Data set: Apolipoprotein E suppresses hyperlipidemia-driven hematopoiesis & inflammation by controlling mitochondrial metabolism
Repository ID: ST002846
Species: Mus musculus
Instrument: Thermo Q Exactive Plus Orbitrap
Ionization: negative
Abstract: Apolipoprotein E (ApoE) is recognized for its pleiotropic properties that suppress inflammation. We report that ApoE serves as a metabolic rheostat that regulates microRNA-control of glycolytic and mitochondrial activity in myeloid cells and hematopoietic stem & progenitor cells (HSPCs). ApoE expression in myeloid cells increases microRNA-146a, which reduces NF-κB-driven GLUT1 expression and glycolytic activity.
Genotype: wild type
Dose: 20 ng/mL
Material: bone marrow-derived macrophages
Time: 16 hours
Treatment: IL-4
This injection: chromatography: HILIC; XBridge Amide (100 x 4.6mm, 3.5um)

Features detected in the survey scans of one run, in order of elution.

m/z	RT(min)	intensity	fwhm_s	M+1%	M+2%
166.0228	12.84	1.7e5	10	-	-
307.1151	12.84	6.8e4	32	-	-
61.9883	12.87	1.1e6	18	-	-
329.0309	12.87	1.7e5	8	-	-
154.9955	12.87	7.8e4	40	-	-
141.0052	12.87	5.9e4	15	-	-
322.0452	12.89	3.6e5	12	11	-
289.0681	12.89	2.2e5	12	-	-
113.0488	12.89	9.3e4	45	-	-
313.0529	12.89	8.5e4	8	-	-
310.9025	12.89	7.2e4	12	-	-
126.9052	12.92	3.6e5	133	-	-
125.9003	12.92	1.5e5	42	-	-
134.9502	12.92	1.3e5	17	-	-
158.9114	12.92	7.3e4	20	-	-
364.8901	12.92	7.3e4	13	-	-
132.9532	12.95	2.6e5	17	-	-
140.9553	12.95	1.8e5	28	-	-
293.0288	12.95	8.1e4	15	-	-
328.9595	12.98	1.6e5	12	-	-
94.9252	12.98	1.2e5	17	-	-
192.9677	12.98	6.6e4	52	-	-
141.1914	13.01	3.4e5	8	-	-
305.0235	13.01	2.5e5	25	-	-
236.0239	13.01	8.8e4	10	-	-
140.9985	13.01	8.7e4	32	-	-
215.0331	13.01	8.5e4	45	-	-
320.9973	13.01	7.5e4	55	-	-
119.1702	13.01	6.5e4	8	-	-
342.0788	13.01	6.2e4	49	-	-
155.2028	13.01	6.2e4	8	-	-
89.1122	13.01	6.0e4	8	-	-
140.8420	13.03	2.3e5	15	-	-
259.0226	13.03	1.9e5	50	-	-
140.0051	13.03	1.8e5	22	-	-
140.1845	13.03	1.6e5	22	-	-
114.9364	13.03	1.4e5	62	-	-
140.0037	13.03	8.7e4	12	-	-
199.9679	13.03	7.1e4	25	-	-
141.0277	13.03	6.3e4	37	-	-
141.0113	13.06	4.0e5	32	-	-
319.9926	13.06	1.2e5	22	-	-
270.8987	13.06	7.6e4	47	-	-
400.9908	13.06	6.7e4	13	-	-
326.0004	13.06	6.4e4	20	-	-
303.0133	13.09	5.5e5	15	-	-
233.0305	13.09	4.7e5	12	-	-
304.0184	13.09	2.9e5	22	-	-
197.9707	13.09	2.3e5	22	-	-
139.9498	13.09	1.2e5	13	-	-
295.9670	13.09	1.1e5	15	-	-
318.9874	13.09	1.1e5	17	-	-
385.0169	13.09	1.1e5	17	-	-
259.9709	13.09	9.3e4	22	-	-
119.0308	13.09	8.2e4	30	-	-
351.0483	13.09	7.5e4	15	-	-
141.0362	13.09	6.9e4	23	-	-
61.0204	13.09	6.0e4	34	-	-
313.9776	13.09	5.8e4	20	-	-
281.0313	13.12	1.3e6	12	4	-
142.0164	13.12	3.1e5	18	-	-
145.0144	13.12	2.7e5	17	-	-
87.0455	13.12	1.2e5	8	-	-
122.0250	13.12	8.7e4	18	-	-
444.0330	13.12	8.4e4	12	-	-
133.0092	13.12	8.1e4	12	-	-
133.0197	13.12	8.1e4	15	-	-
133.0100	13.12	7.9e4	15	-	-
135.0194	13.12	7.3e4	27	-	-
61.9883	13.15	1.3e6	17	-	-
217.9894	13.15	1.0e6	17	-	-
237.9890	13.15	6.3e5	20	-	-
304.0613	13.15	3.8e5	8	13	-
235.0461	13.15	2.4e5	12	-	-
242.0256	13.15	1.8e5	15	-	-
175.9887	13.15	1.6e5	17	-	-
140.0733	13.15	1.4e5	18	-	-
362.0515	13.15	1.4e5	13	-	-
139.9668	13.15	1.1e5	13	-	-
217.0356	13.15	1.1e5	15	-	-
140.0565	13.15	1.0e5	23	-	-
219.9859	13.15	6.8e4	10	-	-
278.0469	13.15	6.5e4	20	-	-
250.0395	13.15	6.1e4	7	-	-
328.0630	13.15	5.7e4	27	-	-
141.0241	13.17	2.9e5	17	-	-
187.0251	13.17	2.6e5	12	-	-
588.0768	13.17	2.4e5	10	18	-
140.0166	13.17	2.1e5	20	-	-
395.0887	13.17	2.0e5	10	-	-
141.0262	13.17	1.5e5	62	-	-
140.0194	13.17	1.1e5	15	-	-
132.9546	13.20	3.3e5	50	-	-
140.0581	13.20	9.1e4	8	-	-
290.9679	13.20	8.6e4	10	-	-
89.0218	13.20	6.6e4	30	-	-
298.0013	13.20	6.3e4	27	-	-
139.9931	13.20	5.9e4	20	-	-
61.9883	13.23	1.2e6	18	-	-
146.0460	13.23	4.8e5	20	-	-
